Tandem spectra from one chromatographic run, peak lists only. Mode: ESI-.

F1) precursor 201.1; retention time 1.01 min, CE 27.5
m/e | 156.0 | 74.0 | 157.1 | 170.1 | 183.1 | 131.1 | 141.0
rel_int | 100 | 28 | 15 | 10 | 9 | 7 | 3

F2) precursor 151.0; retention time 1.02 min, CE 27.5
m/e | 151.0 | 50.1 | 100.0 | 142.4 | 123.0 | 133.0 | 136.1
rel_int | 100 | 18 | 17 | 1 | 1 | 1 | 1

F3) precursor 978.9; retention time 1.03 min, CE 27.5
m/e | 827.1 | 664.9 | 553.8 | 502.6 | 586.8 | 707.1 | 949.2 | 767.3 | 485.2
rel_int | 100 | 16 | 15 | 8 | 5 | 3 | 3 | 3 | 3

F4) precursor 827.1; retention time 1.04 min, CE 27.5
m/e | 665.1 | 503.1 | 749.0 | 766.9 | 707.2 | 587.0 | 341.0 | 443.0 | 383.3 | 485.1 | 604.8 | 545.3 | 442.3 | 323.1
rel_int | 100 | 56 | 33 | 20 | 12 | 12 | 10 | 9 | 8 | 6 | 5 | 4 | 3 | 3

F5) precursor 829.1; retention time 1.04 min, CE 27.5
m/e | 666.1 | 665.1 | 503.0 | 504.1 | 750.2 | 748.9 | 587.1 | 768.0 | 767.0 | 708.3 | 323.1 | 340.9 | 588.0 | 442.8
rel_int | 100 | 83 | 52 | 32 | 30 | 19 | 16 | 15 | 13 | 11 | 11 | 11 | 10 | 9

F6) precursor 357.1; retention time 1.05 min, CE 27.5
m/e | 277.1 | 278.0
rel_int | 100 | 13

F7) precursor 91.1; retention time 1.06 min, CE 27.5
m/e | 90.9 | 71.0 | 59.1 | 89.0
rel_int | 100 | 12 | 7 | 4

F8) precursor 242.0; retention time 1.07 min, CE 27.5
m/e | 162.0 | 163.1
rel_int | 100 | 6

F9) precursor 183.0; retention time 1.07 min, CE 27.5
m/e | 165.0
rel_int | 100

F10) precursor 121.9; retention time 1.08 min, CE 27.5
m/e | 121.9 | 77.9
rel_int | 100 | 10

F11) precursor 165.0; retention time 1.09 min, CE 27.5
m/e | 165.0 | 136.9 | 138.0 | 148.9 | 121.0
rel_int | 100 | 72 | 3 | 3 | 2

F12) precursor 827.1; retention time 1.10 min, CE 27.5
m/e | 665.0 | 503.0 | 749.1 | 767.0 | 340.9 | 707.4 | 545.2 | 587.1 | 605.0 | 443.0 | 424.9 | 383.2 | 485.0 | 323.2
rel_int | 100 | 63 | 31 | 24 | 22 | 20 | 17 | 16 | 16 | 4 | 4 | 3 | 3 | 3

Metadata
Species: Rattus norvegicus
Instrument: Thermo Q Exactive Orbitrap
Run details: material: brain tissue; method: negative mode, reversed phase C18-PFP; chromatography: Reversed phase; ACE Excel 2 C18-PFP (100 x 2.1mm, 2um)
Data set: Cocaine administration and withdrawal
Repository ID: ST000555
